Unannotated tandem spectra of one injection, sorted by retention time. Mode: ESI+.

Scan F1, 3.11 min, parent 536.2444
213.147;121 225.174;52 281.074;373 300.798;39 319.232;437 331.243;44 425.248;683 473.284;37 478.292;55 503.110;596 517.576;65 518.484;221 519.204;1000 525.125;38

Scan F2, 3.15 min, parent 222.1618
106.917;14 113.849;12 142.171;12 142.875;15 222.160;1000

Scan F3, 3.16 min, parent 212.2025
85.116;39 122.152;466 138.083;222 140.177;972 141.147;470 166.193;319 170.156;506 171.105;250 178.227;48 179.203;514 180.218;139 183.219;192 194.142;1000 195.050;484

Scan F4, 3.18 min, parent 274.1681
121.000;33 125.948;98 138.143;29 154.184;221 161.168;45 172.204;385 185.219;83 196.190;76 213.185;23 215.232;132 239.296;197 242.977;37 256.280;1000

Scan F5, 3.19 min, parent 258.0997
144.976;16 156.139;236 166.804;12 173.959;19 213.092;69 214.800;16 231.018;23 239.819;15 258.097;1000

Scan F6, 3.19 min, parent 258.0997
57.075;210 85.082;68 141.076;263 144.104;42 197.212;322 215.271;368 216.229;57 223.135;270 227.980;256 230.199;157 231.055;1000 241.297;213

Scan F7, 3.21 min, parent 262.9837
88.091;53 105.053;1000 113.104;55 129.154;107 165.173;157 180.123;36 181.044;60 185.188;39 221.921;46 227.231;136 246.127;134

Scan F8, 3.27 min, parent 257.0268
142.159;20 172.956;1000 230.014;827 257.023;36

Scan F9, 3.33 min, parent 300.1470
106.052;86 110.933;99 129.144;146 165.150;68 182.084;252 228.066;240 241.152;377 254.303;1000 264.299;326 268.149;264 272.294;70 281.298;221 282.327;713 283.321;745

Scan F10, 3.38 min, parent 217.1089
129.133;54 130.165;141 141.086;106 155.169;453 158.130;67 173.107;1000 175.074;50 176.104;56 189.156;63 199.160;285

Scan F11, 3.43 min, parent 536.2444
213.143;149 281.115;248 299.016;46 317.212;28 319.135;493 331.275;21 425.196;883 469.035;23 503.115;406 517.990;67 519.098;1000 519.746;22

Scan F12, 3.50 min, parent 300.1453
120.060;79 162.851;60 186.198;35 193.151;39 202.137;45 216.977;24 238.217;80 254.217;538 255.287;121 271.265;95 281.302;118 283.273;1000

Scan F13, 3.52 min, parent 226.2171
82.108;115 122.085;269 129.008;110 154.873;124 162.162;128 164.173;487 192.218;1000 194.238;767

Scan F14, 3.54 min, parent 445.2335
229.846;25 303.149;60 338.237;33 341.139;196 345.389;38 346.192;49 363.084;226 368.429;28 385.171;53 385.885;37 401.705;44 427.168;30 429.064;1000 436.922;57

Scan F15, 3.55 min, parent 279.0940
73.047;37 89.126;331 133.142;302 151.157;65 177.170;304 181.172;58 191.095;80 195.091;1000 205.098;535 217.073;41 221.039;38 243.188;69 247.090;40 249.165;36

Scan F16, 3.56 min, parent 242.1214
81.032;44 98.074;57 100.089;139 123.094;354 141.984;182 156.146;46 156.857;152 183.200;25 186.189;33 207.253;283 214.227;99 224.252;1000

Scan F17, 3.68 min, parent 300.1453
74.086;81 93.095;62 106.126;195 149.115;123 173.214;209 176.024;107 240.260;158 253.260;73 256.251;285 268.338;109 273.136;316 281.329;631 282.337;347 283.242;1000

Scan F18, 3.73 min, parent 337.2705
81.072;118 101.090;131 175.146;102 179.072;175 181.193;159 249.206;107 269.276;167 279.271;896 287.263;122 301.285;81 307.309;96 309.216;109 319.398;1000 320.368;180

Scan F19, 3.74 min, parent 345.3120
104.992;146 180.978;24 262.981;78 266.247;38 284.259;1000 345.312;171

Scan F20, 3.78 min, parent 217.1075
111.135;126 128.094;27 129.089;170 133.127;228 155.146;974 157.159;69 161.196;62 173.170;962 176.038;210 199.158;1000

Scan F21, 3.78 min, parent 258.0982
105.102;16 123.984;17 140.965;16 172.176;15 183.178;16 258.097;1000

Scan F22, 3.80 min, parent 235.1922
128.954;1000 150.846;121 151.098;146

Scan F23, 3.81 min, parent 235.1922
89.122;118 133.116;230 151.099;1000

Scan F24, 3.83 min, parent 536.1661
213.036;32 281.006;411 281.789;36 299.054;26 319.093;371 425.154;563 436.326;40 477.335;21 502.097;48 503.106;580 517.617;34 519.040;1000 526.315;37 527.308;36

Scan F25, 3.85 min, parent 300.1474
112.082;269 141.031;136 168.032;100 211.096;133 224.241;185 232.273;193 237.181;116 244.308;203 253.943;94 257.094;208 268.160;117 269.239;321 282.323;1000 283.241;724

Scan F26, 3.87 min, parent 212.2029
86.115;864 95.078;107 122.131;70 136.119;1000 137.126;192 140.128;474 145.001;37 151.983;116 153.197;51 179.148;567 194.196;46 195.114;503

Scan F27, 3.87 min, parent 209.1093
100.112;44 116.096;19 121.105;16 126.162;18 132.997;21 139.123;35 146.994;21 182.190;20 188.102;18 209.107;1000

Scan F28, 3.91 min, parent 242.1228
134.125;97 184.171;116 195.245;109 197.190;82 206.176;96 207.229;302 224.228;521 225.201;1000

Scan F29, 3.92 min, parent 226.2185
86.064;426 100.122;311 125.121;84 140.187;142 141.130;194 150.190;1000 154.190;493 155.177;113 167.003;376 180.874;204 184.074;217 208.248;429 209.237;599 210.036;88

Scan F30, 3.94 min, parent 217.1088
83.064;21 95.104;69 127.918;230 129.106;450 130.096;69 134.156;120 155.165;980 173.182;1000 175.856;188 199.112;756

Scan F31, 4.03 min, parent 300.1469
129.136;44 135.118;156 138.144;105 171.196;107 177.223;210 212.271;209 228.151;149 240.248;74 241.098;23 263.269;29 264.120;145 268.246;53 283.330;1000

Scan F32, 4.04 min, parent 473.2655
299.150;136 303.116;130 313.200;281 341.183;164 345.109;143 385.247;252 391.203;199 395.961;126 413.208;340 415.179;602 429.125;265 437.294;226 455.427;1000 456.372;622

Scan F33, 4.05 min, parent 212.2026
100.122;68 136.149;299 140.085;315 152.180;1000 194.234;57 195.217;271

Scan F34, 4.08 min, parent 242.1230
60.021;54 136.095;85 149.121;94 154.139;173 164.113;111 171.203;130 182.170;213 185.182;130 199.925;43 206.153;38 224.274;1000 225.179;453 225.821;33

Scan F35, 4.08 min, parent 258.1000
108.048;17 108.078;21 137.020;15 145.128;16 258.097;1000

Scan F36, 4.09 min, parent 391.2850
144.892;113 149.036;1000 150.024;850 167.149;669 207.171;119 261.130;70 274.096;84 278.303;78 279.320;669 280.199;871 329.099;98 330.671;73 351.127;361 374.305;748

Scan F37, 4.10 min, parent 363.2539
99.127;1000 149.016;663 226.223;91 247.065;851 251.269;49 261.282;56 265.262;209 266.204;98 281.087;79 303.306;66 322.231;83 345.284;158 346.321;45 354.264;81

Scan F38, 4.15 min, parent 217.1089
128.116;85 129.098;114 143.092;46 155.123;736 157.094;45 158.058;130 159.197;127 173.164;1000 176.013;33

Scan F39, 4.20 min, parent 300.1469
233.196;9 239.222;14 239.770;11 300.145;1000

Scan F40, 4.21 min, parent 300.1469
69.096;29 129.045;64 140.122;65 198.189;97 199.085;79 238.269;1000 240.292;217 242.122;39 250.131;57 257.253;46 259.060;89 263.326;42 283.297;581

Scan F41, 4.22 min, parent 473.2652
213.207;200 325.198;472 341.115;244 357.334;379 385.233;285 391.196;614 399.323;418 413.155;288 415.418;705 429.031;394 432.504;191 437.415;194 455.213;350 456.372;1000

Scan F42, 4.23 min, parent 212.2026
72.083;1000 121.095;74 136.122;642 138.177;131 140.173;240 140.987;144 152.135;403 170.077;84 176.223;167 178.804;177 180.006;44 193.055;151 194.222;767 195.196;37

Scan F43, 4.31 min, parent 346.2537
102.910;10 128.953;13 143.127;11 162.902;10 200.143;18 254.247;20 264.174;29 284.259;11 285.262;103 307.217;17 324.064;12 346.253;1000

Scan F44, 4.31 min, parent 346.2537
102.073;167 119.156;387 120.119;254 183.151;271 226.805;185 242.296;150 254.268;365 261.255;252 271.194;251 287.273;215 288.773;386 310.314;154 314.004;171 328.370;1000

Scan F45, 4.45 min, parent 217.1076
155.028;550 158.017;237 173.153;1000 175.165;28 199.073;575

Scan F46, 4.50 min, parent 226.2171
83.045;100 124.104;28 136.146;128 149.919;352 162.162;402 167.120;322 180.151;87 190.187;116 208.182;1000

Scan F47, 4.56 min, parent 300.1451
111.060;280 125.168;222 148.104;251 187.118;75 198.222;199 199.161;76 200.195;112 212.123;411 226.223;156 243.254;107 255.245;486 271.330;96 281.982;894 283.216;1000

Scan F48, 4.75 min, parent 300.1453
81.046;54 108.074;78 197.200;63 215.027;29 238.300;633 240.158;379 244.119;68 254.181;188 264.194;51 272.296;74 282.254;799 283.267;1000

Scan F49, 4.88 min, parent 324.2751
225.003;31 239.015;30 253.276;22 263.297;282 289.221;22 296.275;43 306.159;178 307.314;1000

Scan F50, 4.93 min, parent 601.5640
301.252;1000 365.897;66 399.308;68 437.520;73 515.899;128 519.158;97 519.997;62 541.245;123 546.359;118 557.168;59 566.573;68 583.299;121 584.363;141 589.773;118

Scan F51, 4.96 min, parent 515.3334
251.134;525 350.986;438 357.124;775 371.322;790 409.272;426 430.038;484 436.792;553 438.371;339 455.346;927 457.420;417 459.440;401 468.410;394 496.456;1000 498.380;610

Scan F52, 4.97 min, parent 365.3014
107.088;133 121.081;250 155.067;181 203.090;119 223.254;122 248.035;189 280.954;171 305.115;319 307.203;556 310.978;161 319.182;138 320.962;391 347.291;1000 348.249;309

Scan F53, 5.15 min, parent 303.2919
220.971;37 240.233;147 241.236;291 242.239;1000 303.291;431

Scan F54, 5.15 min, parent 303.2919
240.249;167 241.267;488 242.252;1000

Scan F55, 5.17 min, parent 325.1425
110.974;26 120.078;23 132.116;26 136.097;25 142.939;1000 154.856;27 264.234;38 325.142;892

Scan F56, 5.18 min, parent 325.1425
143.046;1000 199.008;135 250.230;129 251.296;154 254.142;167 263.322;134 264.286;839 265.117;139 279.054;115 289.341;110 290.242;112 293.111;103 307.269;764 308.315;229

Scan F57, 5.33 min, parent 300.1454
90.987;6 97.904;8 100.937;5 153.892;7 220.174;6 226.011;6 237.180;7 254.815;7 262.806;6 288.283;6 288.846;7 300.145;1000

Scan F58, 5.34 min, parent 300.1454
213.174;202 214.112;180 221.139;124 241.288;191 255.232;130 282.266;805 283.332;1000 284.015;268

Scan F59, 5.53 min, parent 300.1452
97.939;6 109.904;5 136.116;5 192.918;7 219.081;7 235.193;6 262.264;6 272.987;7 300.145;1000

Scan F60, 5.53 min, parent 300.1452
169.120;73 199.898;139 211.206;34 212.083;127 238.293;1000 239.275;262 258.304;141 259.102;22 264.310;125 265.268;59 268.328;195 283.284;470

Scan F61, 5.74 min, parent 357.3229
111.087;185 180.950;138 215.133;132 257.139;94 265.304;802 283.287;479 297.135;101 299.317;1000 311.291;135 325.354;110 338.406;187 339.412;640 340.247;238 348.765;234

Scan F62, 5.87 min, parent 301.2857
240.233;1000 301.286;310

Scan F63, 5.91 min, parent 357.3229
174.072;76 203.174;39 213.125;78 245.299;96 247.242;69 274.969;54 281.148;134 283.339;217 299.322;1000 312.211;96 326.029;50 326.972;51 339.407;387 348.937;143

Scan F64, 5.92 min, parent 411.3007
117.033;1000 165.010;110 222.076;27 235.038;29 249.092;28 271.278;36 307.216;41 351.206;120 351.956;61 353.168;332 369.142;67 376.697;65 393.250;177 394.345;190

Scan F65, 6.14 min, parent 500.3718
102.128;1000 115.917;85 138.125;91 186.041;88 209.102;100 263.128;92 329.409;86 346.926;86 359.263;132 363.043;113 404.998;105

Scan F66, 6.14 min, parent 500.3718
201.169;95 291.307;165 357.216;147 358.359;131 359.314;1000 385.358;93 399.314;107 415.126;211 419.140;96 442.180;137 471.448;86 482.327;190 483.420;387 491.602;116

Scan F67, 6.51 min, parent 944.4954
419.224;178 436.719;165 519.261;152 568.606;174 569.417;170 614.330;178 635.501;165 674.068;189 777.498;270 817.904;144 859.268;658 909.643;147 912.582;157 927.365;1000

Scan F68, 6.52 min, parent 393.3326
151.092;198 155.104;961 195.187;150 209.231;139 226.146;169 239.269;547 275.122;304 279.230;144 303.220;165 333.279;209 335.336;1000 351.313;297 361.741;258 375.414;895

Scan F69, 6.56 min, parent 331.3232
268.264;109 269.267;324 270.271;1000

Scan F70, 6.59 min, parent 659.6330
328.072;292 329.075;251 330.326;239 357.223;207 460.333;211 470.470;299 515.374;194 577.177;820 578.499;317 597.166;351 599.199;372 641.390;235 642.477;1000 650.186;690

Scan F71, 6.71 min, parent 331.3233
115.087;33 116.090;26 268.264;127 269.267;278 270.270;1000

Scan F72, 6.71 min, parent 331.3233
269.338;1000 270.329;320

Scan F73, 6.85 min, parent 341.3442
84.034;1000 85.103;404 86.023;42 108.102;24 114.018;205 115.031;158 241.186;37 266.331;31 267.261;109 271.308;42 322.348;177 323.329;66

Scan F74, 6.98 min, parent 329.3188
268.264;1000 329.318;156

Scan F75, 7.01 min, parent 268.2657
81.090;224 95.073;63 100.130;172 110.020;38 138.053;95 154.134;36 185.214;43 194.140;51 209.237;194 210.090;329 212.230;218 224.759;258 226.262;295 250.279;1000

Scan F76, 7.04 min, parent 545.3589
139.065;230 250.737;496 265.104;245 327.348;386 369.225;338 414.988;247 434.334;242 461.470;372 464.293;256 485.171;741 487.321;561 526.398;280 527.509;1000 528.317;777

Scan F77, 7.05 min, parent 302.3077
147.159;21 162.102;23 220.975;21 240.232;250 241.289;1000 242.036;73 258.261;26 284.341;288 285.335;128

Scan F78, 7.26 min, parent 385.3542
88.119;52 228.207;127 268.287;54 293.191;47 302.978;58 322.911;75 324.973;110 327.306;1000 344.207;51 349.212;65 351.116;52 357.716;62 367.294;504 368.264;152

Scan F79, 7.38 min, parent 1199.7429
567.173;318 585.350;286 667.549;328 842.379;293 913.556;621 971.638;476 1053.609;463 1055.933;282 1105.679;531 1114.310;840 1141.161;575 1146.121;1000 1156.246;286 1181.707;710

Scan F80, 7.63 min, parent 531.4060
104.107;45 184.074;1000 185.077;357 186.078;231

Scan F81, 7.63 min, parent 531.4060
124.997;24 184.058;1000 185.036;305 186.023;92 511.509;22 512.423;774 513.410;308

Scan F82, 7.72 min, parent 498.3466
104.073;109 105.104;40 184.068;370 185.080;150 186.180;72 478.436;37 479.397;630 480.392;1000

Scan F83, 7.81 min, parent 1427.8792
439.339;506 457.492;219 785.625;275 841.540;441 895.774;920 913.766;67 1098.115;452 1174.368;364 1269.547;701 1272.941;191 1342.451;284 1351.616;614 1370.280;1000

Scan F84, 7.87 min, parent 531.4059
104.107;431 105.110;100 184.074;1000 185.077;257 186.078;43 512.393;117 513.396;21 531.407;52

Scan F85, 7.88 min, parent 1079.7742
104.107;641 146.982;35 492.309;1000 551.382;441

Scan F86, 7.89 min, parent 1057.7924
104.107;518 184.074;716 258.111;25 511.390;138 529.401;1000

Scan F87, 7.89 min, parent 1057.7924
511.457;231 528.711;89 529.707;1000 543.438;95 631.670;26 632.517;294

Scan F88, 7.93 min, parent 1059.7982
104.107;782 105.110;119 125.000;23 184.074;1000 185.077;180 186.078;51 258.111;28 492.308;35 511.388;84 512.392;101 513.395;53 529.400;467 530.403;639 531.405;408

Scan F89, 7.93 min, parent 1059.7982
511.464;123 512.415;153 513.460;51 529.444;795 530.431;1000 531.408;397 543.414;63 544.410;68 545.469;25 551.410;24 632.497;194 633.549;225 634.522;108

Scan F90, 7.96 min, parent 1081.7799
104.107;1000 105.110;179 146.982;49 492.309;629 493.312;722 494.315;449 551.382;256 552.386;395 553.388;267

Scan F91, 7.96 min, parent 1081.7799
492.305;179 493.305;233 494.286;82 543.453;39 544.404;39 545.505;27 551.376;830 552.401;1000 553.359;546 633.593;48 634.596;39

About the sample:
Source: Homo sapiens
MS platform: LTQ Orbitrap Velos
Preparation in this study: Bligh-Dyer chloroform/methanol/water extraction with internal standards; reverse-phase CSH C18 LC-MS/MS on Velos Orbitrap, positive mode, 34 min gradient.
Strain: HEK293T
Time: 48 h
Material: cells
Treatment: viral protein N plasmid
Title: A global lipid map reveals host dependency factors conserved across SARS-CoV-2 variants
